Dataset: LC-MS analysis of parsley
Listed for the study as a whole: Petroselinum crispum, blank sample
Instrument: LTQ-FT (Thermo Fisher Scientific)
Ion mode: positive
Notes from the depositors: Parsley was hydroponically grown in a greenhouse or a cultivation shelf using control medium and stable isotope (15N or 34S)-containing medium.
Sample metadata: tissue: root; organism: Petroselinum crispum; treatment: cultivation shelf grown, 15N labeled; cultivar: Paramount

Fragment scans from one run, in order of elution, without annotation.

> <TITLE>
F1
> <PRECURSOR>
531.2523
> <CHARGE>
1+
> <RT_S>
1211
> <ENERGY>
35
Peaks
(308.788, 0.11) | (325.100, 0.10) | (360.380, 0.19) | (361.314, 0.91) | (368.911, 0.15) | (381.179, 0.16) | (383.434, 0.22) | (397.085, 1.00) | (442.760, 0.12) | (512.899, 0.15)

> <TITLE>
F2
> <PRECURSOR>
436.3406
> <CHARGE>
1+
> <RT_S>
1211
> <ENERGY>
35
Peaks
(149.029, 0.04) | (266.196, 0.03) | (331.089, 0.03) | (354.797, 0.04) | (381.889, 0.02) | (390.411, 0.10) | (391.172, 1.00) | (418.965, 0.04) | (427.251, 0.03)

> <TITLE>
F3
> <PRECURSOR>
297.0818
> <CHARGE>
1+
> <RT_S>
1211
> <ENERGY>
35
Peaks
(279.101, 0.10) | (281.061, 1.00)

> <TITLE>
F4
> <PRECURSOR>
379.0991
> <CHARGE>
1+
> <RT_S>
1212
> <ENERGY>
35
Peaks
(201.176, 0.10) | (205.117, 0.02) | (233.289, 0.06) | (253.228, 0.02) | (261.129, 0.03) | (265.224, 0.03) | (275.038, 0.08) | (334.947, 0.03) | (337.122, 0.19) | (338.274, 0.03) |
(345.064, 0.30) | (362.033, 0.02) | (363.140, 1.00) | (372.303, 0.05)

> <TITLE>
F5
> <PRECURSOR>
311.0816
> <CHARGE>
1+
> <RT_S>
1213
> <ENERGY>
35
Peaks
(144.931, 0.03) | (162.967, 0.27) | (180.161, 0.07) | (180.971, 1.00) | (235.036, 0.16) | (293.165, 0.07)

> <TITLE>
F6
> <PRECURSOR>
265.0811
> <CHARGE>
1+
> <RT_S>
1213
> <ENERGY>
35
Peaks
(135.058, 0.02) | (149.072, 0.04) | (219.096, 0.04) | (228.996, 0.60) | (246.939, 1.00)

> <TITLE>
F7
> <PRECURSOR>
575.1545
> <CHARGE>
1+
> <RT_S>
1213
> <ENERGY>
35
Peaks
(181.069, 0.05) | (310.220, 0.14) | (311.167, 1.00)

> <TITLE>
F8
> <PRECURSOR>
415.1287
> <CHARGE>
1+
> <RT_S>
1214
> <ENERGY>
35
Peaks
(217.039, 0.05) | (235.161, 0.07) | (265.161, 1.00) | (396.952, 0.06)

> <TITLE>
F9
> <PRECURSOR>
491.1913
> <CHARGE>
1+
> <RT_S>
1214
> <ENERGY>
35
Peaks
(151.015, 1.00) | (153.148, 0.07) | (311.012, 0.11) | (329.271, 0.06) | (335.176, 0.10) | (341.310, 0.14) | (359.285, 0.45) | (360.808, 0.16) | (374.307, 0.07) | (419.122, 0.15) |
(473.170, 0.28)

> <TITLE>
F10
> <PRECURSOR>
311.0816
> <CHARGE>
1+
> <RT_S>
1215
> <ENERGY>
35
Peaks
(145.052, 0.03) | (162.959, 0.28) | (180.992, 1.00) | (235.032, 0.16) | (293.196, 0.07)

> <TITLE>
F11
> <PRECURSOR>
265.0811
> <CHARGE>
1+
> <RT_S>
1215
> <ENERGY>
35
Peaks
(134.976, 0.02) | (149.010, 0.04) | (219.093, 0.04) | (229.000, 0.60) | (246.937, 1.00)

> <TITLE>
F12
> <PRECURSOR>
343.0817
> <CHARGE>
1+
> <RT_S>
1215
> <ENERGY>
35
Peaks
(105.040, 0.04) | (132.953, 0.10) | (150.945, 1.00) | (157.138, 0.05) | (181.065, 0.02) | (209.062, 0.02) | (211.096, 0.04) | (213.054, 0.04) | (253.198, 0.10) | (307.272, 0.10) |
(325.194, 0.81)

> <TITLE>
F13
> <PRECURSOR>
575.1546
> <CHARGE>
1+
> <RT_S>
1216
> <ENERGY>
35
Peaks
(181.046, 0.06) | (235.117, 0.07) | (245.063, 0.03) | (253.092, 0.10) | (311.147, 1.00) | (340.989, 0.03) | (353.184, 0.03) | (413.138, 0.03) | (442.224, 0.03) | (445.075, 0.04) |
(478.383, 0.02) | (498.354, 0.03) | (517.358, 0.03) | (529.202, 0.02) | (537.433, 0.03) | (538.693, 0.02) | (557.428, 0.05)

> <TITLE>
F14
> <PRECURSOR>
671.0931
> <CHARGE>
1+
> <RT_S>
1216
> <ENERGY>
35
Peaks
(237.141, 0.04) | (433.140, 0.04) | (528.361, 0.18) | (529.117, 0.80) | (546.007, 0.15) | (547.129, 1.00)

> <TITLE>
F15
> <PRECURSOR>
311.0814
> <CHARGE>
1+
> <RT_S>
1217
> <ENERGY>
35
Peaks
(145.017, 0.03) | (162.938, 0.27) | (180.125, 0.06) | (180.984, 1.00) | (235.030, 0.15) | (293.123, 0.07)

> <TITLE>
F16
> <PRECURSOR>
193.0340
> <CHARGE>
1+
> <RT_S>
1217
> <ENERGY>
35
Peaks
(146.897, 0.06) | (174.850, 1.00)

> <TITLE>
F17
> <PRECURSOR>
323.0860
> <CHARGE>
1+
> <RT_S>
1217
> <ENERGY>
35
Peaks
(130.914, 0.17) | (193.004, 0.03) | (277.121, 0.05) | (287.027, 0.27) | (304.978, 1.00)

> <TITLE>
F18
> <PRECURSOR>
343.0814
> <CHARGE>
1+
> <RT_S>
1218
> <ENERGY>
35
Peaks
(132.903, 0.06) | (150.945, 1.00) | (157.174, 0.03) | (174.896, 0.03) | (192.809, 0.06) | (209.997, 0.10) | (210.997, 0.23) | (213.046, 0.05) | (253.142, 0.05) | (276.779, 0.02) |
(307.229, 0.22) | (324.698, 0.21) | (325.354, 0.54) | (333.241, 0.05)

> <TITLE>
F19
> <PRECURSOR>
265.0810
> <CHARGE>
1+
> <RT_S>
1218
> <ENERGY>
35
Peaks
(149.074, 0.04) | (219.101, 0.04) | (228.955, 0.55) | (246.954, 1.00)

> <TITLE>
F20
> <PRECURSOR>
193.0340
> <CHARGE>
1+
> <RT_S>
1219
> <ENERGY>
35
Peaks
(146.966, 0.06) | (174.843, 1.00)

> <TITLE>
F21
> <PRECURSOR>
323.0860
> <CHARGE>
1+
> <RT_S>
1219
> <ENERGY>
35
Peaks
(130.954, 0.21) | (193.067, 0.03) | (277.046, 0.05) | (287.009, 0.26) | (304.965, 1.00)

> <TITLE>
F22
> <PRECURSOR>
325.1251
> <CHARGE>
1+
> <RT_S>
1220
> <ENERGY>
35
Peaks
(131.009, 0.02) | (133.042, 0.12) | (212.114, 0.03) | (268.156, 1.00) | (269.250, 0.17) | (287.905, 0.06) | (306.017, 0.25) | (307.130, 0.10)

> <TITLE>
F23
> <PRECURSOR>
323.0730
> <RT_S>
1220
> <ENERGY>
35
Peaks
(130.958, 0.25) | (193.013, 0.03) | (277.121, 0.05) | (287.025, 0.27) | (304.977, 1.00)

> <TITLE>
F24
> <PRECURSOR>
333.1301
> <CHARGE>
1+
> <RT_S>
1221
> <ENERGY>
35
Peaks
(109.020, 0.02) | (152.965, 0.06) | (170.988, 0.08) | (315.086, 1.00)

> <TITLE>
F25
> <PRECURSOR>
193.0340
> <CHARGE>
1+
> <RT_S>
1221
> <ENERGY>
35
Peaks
(146.906, 0.07) | (174.863, 1.00)

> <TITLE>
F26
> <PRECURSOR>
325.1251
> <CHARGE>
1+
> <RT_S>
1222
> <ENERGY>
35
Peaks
(132.935, 0.18) | (212.107, 0.03) | (268.146, 1.00) | (269.145, 0.19) | (288.082, 0.02) | (306.032, 0.13) | (307.050, 0.05)

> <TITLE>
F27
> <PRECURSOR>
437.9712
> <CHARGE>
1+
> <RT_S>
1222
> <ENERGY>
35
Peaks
(393.982, 1.00) | (419.139, 0.05) | (420.142, 0.03)

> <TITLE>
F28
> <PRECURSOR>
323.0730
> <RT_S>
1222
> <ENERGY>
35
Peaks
(130.878, 0.39) | (193.072, 0.03) | (277.119, 0.04) | (286.974, 0.26) | (304.967, 1.00)

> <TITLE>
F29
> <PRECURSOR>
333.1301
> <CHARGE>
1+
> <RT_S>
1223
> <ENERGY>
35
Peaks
(108.995, 0.02) | (153.021, 0.06) | (171.039, 0.08) | (315.111, 1.00)

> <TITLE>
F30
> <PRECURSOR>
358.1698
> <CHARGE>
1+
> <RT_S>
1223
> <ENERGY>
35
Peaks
(150.082, 0.03) | (208.893, 0.08) | (258.246, 0.06) | (258.949, 0.19) | (294.851, 1.00) | (340.404, 0.37) | (341.099, 0.13)

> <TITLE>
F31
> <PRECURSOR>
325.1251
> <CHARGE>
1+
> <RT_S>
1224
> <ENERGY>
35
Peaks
(132.927, 0.16) | (212.105, 0.04) | (268.157, 1.00) | (269.145, 0.18) | (305.999, 0.06) | (307.144, 0.03)

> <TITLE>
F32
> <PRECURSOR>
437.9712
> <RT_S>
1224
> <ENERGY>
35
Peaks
(393.977, 1.00) | (419.106, 0.05) | (420.084, 0.03)

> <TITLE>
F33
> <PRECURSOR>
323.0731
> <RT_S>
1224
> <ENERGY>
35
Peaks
(130.965, 0.58) | (193.085, 0.03) | (277.035, 0.04) | (287.016, 0.26) | (305.044, 1.00)

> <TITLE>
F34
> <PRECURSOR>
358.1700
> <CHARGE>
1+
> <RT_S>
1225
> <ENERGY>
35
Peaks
(114.966, 0.10) | (150.018, 0.02) | (208.914, 0.11) | (236.013, 0.02) | (258.320, 0.07) | (258.937, 0.22) | (294.321, 0.21) | (295.063, 1.00) | (341.287, 0.04)

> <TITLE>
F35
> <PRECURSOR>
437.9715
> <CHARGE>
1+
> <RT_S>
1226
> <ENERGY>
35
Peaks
(394.014, 1.00) | (419.134, 0.05) | (420.105, 0.02)

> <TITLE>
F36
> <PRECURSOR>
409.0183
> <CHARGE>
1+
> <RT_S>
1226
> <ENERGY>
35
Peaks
(275.035, 0.03) | (319.059, 0.12) | (347.055, 0.09) | (362.958, 0.07) | (373.103, 0.04) | (391.039, 1.00)

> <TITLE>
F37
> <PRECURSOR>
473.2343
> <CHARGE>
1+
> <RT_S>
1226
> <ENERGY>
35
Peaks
(132.966, 0.04) | (162.931, 0.07) | (177.119, 0.05) | (238.857, 0.06) | (253.009, 0.10) | (258.999, 0.07) | (265.254, 0.26) | (275.083, 0.48) | (341.061, 0.26) | (437.320, 0.12) |
(455.171, 1.00)

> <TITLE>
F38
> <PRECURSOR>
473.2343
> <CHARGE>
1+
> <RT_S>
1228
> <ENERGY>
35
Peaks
(133.111, 0.11) | (221.225, 0.07) | (239.065, 0.06) | (253.074, 0.07) | (265.131, 0.54) | (275.063, 0.61) | (277.118, 0.05) | (289.055, 0.03) | (323.048, 0.05) | (325.218, 0.08) |
(341.086, 0.06) | (343.226, 0.15) | (389.212, 0.11) | (419.307, 0.07) | (437.178, 0.14) | (451.215, 0.06) | (455.288, 1.00)

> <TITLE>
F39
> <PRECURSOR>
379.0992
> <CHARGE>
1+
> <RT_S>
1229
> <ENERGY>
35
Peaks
(198.884, 0.12) | (205.099, 0.04) | (212.874, 0.07) | (237.204, 0.05) | (247.079, 0.13) | (258.102, 0.04) | (265.184, 0.05) | (316.939, 0.11) | (333.179, 0.15) | (360.927, 1.00) |
(364.178, 0.05)

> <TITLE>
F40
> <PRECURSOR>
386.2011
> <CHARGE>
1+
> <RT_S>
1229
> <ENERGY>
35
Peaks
(201.250, 0.19) | (246.185, 0.17) | (259.027, 0.23) | (294.896, 1.00) | (298.150, 0.34) | (339.916, 0.30) | (368.420, 0.41) | (369.417, 0.17) | (377.221, 0.59)

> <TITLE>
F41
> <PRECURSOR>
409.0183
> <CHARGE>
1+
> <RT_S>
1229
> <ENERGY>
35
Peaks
(274.999, 0.03) | (319.027, 0.11) | (347.021, 0.07) | (362.947, 0.08) | (373.165, 0.04) | (390.991, 1.00)

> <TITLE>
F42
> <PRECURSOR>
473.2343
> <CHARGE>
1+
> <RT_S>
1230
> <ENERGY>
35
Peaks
(132.986, 0.33) | (221.019, 0.10) | (259.053, 0.10) | (265.132, 1.00) | (275.089, 0.65) | (295.138, 0.15) | (341.141, 0.10) | (389.015, 0.17) | (407.816, 0.14) | (455.127, 0.99)

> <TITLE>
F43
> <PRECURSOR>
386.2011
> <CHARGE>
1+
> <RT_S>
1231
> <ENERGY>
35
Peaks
(178.008, 0.12) | (216.873, 0.08) | (259.217, 0.25) | (294.938, 1.00) | (324.400, 0.13) | (326.206, 0.10) | (339.965, 0.10) | (341.308, 0.24) | (345.339, 0.23) | (349.080, 0.18) |
(358.338, 0.10) | (367.195, 0.25) | (368.259, 0.20)

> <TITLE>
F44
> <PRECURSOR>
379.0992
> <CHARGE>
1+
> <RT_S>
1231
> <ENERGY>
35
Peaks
(181.018, 0.04) | (201.053, 0.06) | (209.183, 0.04) | (217.026, 0.06) | (235.019, 0.05) | (273.140, 0.09) | (289.035, 0.02) | (333.151, 0.12) | (343.069, 0.04) | (348.767, 0.08) |
(361.054, 1.00) | (361.701, 0.03)

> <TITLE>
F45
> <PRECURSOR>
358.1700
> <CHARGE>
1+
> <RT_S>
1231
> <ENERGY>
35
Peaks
(114.844, 0.04) | (115.933, 0.02) | (173.052, 0.03) | (208.812, 0.05) | (209.891, 0.04) | (227.008, 0.03) | (258.790, 0.24) | (259.868, 0.08) | (276.713, 0.02) | (294.804, 1.00) |
(296.017, 0.35) | (340.198, 0.18) | (340.868, 0.80) | (341.926, 0.15)

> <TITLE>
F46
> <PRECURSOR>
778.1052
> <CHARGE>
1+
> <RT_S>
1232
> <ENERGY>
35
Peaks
(437.745, 0.87) | (514.150, 1.00) | (647.234, 0.90)

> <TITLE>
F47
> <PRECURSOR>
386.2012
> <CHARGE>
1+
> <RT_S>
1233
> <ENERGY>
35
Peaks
(258.781, 0.41) | (294.949, 1.00) | (305.167, 0.11) | (344.357, 0.09) | (367.917, 0.41)

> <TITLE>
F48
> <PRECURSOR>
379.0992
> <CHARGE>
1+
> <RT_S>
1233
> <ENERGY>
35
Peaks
(131.074, 0.05) | (205.034, 0.05) | (215.156, 0.06) | (215.810, 0.06) | (245.172, 0.10) | (246.906, 0.32) | (264.331, 0.07) | (282.697, 0.08) | (296.282, 0.10) | (311.029, 0.13) |
(317.075, 0.07) | (330.998, 0.05) | (333.066, 0.06) | (343.367, 0.06) | (350.105, 0.09) | (358.953, 0.11) | (361.069, 1.00) | (369.666, 0.11)

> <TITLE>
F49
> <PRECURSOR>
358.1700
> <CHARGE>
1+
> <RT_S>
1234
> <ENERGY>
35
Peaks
(114.994, 0.03) | (151.160, 0.03) | (209.071, 0.11) | (235.233, 0.02) | (253.065, 0.03) | (258.748, 0.35) | (259.864, 0.06) | (293.296, 0.02) | (294.923, 1.00) | (295.864, 0.19) |
(296.975, 0.05) | (313.289, 0.04) | (314.869, 0.02) | (340.036, 0.06) | (340.759, 0.81) | (341.742, 0.19) | (350.738, 0.03)

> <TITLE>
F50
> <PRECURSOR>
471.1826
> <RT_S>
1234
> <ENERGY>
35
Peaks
(265.970, 0.32) | (267.007, 0.15) | (309.156, 0.21) | (323.281, 0.23) | (336.970, 0.15) | (341.201, 0.95) | (373.236, 0.23) | (385.120, 0.19) | (395.294, 0.32) | (425.194, 1.00) |
(435.267, 0.17) | (453.204, 0.40)

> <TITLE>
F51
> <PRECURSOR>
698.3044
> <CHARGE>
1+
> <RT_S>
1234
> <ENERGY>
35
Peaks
(373.097, 1.00)

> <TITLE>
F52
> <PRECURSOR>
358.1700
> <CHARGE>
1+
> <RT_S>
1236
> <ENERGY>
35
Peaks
(151.041, 0.03) | (179.008, 0.03) | (209.877, 0.03) | (259.901, 0.06) | (277.082, 0.03) | (286.204, 0.02) | (294.954, 1.00) | (296.032, 0.25) | (313.036, 0.08) | (336.375, 0.03) |
(338.225, 0.03) | (340.293, 0.33) | (340.975, 0.57) | (341.900, 0.16)

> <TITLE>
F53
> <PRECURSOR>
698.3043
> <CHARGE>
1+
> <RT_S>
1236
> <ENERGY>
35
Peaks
(438.034, 0.62) | (594.335, 0.82) | (601.791, 1.00) | (680.141, 0.82)

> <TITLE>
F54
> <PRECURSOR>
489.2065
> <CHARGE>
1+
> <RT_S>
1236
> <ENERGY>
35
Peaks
(148.946, 1.00) | (291.187, 0.27) | (302.997, 0.38) | (359.187, 0.55) | (401.109, 0.27) | (408.932, 0.63) | (471.254, 0.50) | (472.109, 0.32)

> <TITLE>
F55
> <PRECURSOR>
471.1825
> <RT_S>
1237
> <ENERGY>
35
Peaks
(208.777, 0.28) | (249.166, 0.28) | (263.076, 0.28) | (322.856, 0.61) | (340.941, 0.67) | (406.105, 0.40) | (411.216, 0.28) | (425.100, 1.00) | (453.083, 0.53) | (461.770, 0.31)

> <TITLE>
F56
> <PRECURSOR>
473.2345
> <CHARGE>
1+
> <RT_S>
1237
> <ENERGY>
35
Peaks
(221.175, 0.23) | (265.120, 0.43) | (266.178, 1.00) | (295.061, 0.21) | (295.704, 0.28) | (427.667, 0.26) | (429.835, 0.22)

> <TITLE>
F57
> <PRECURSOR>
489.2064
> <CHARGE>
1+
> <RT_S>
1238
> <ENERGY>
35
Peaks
(149.149, 0.32) | (359.063, 1.00) | (471.406, 0.21)

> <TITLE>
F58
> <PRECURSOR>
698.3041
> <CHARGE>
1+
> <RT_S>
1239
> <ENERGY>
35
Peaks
(506.011, 1.00) | (552.141, 0.61)

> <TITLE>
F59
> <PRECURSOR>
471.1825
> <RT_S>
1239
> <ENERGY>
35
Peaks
(249.147, 0.36) | (262.878, 0.40) | (322.838, 0.47) | (333.921, 0.36) | (363.309, 0.33) | (385.135, 0.36) | (406.943, 1.00) | (435.027, 0.65)

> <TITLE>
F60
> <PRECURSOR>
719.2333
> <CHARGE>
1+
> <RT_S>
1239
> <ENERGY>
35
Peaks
(377.184, 0.90) | (527.159, 1.00) | (547.912, 0.64)
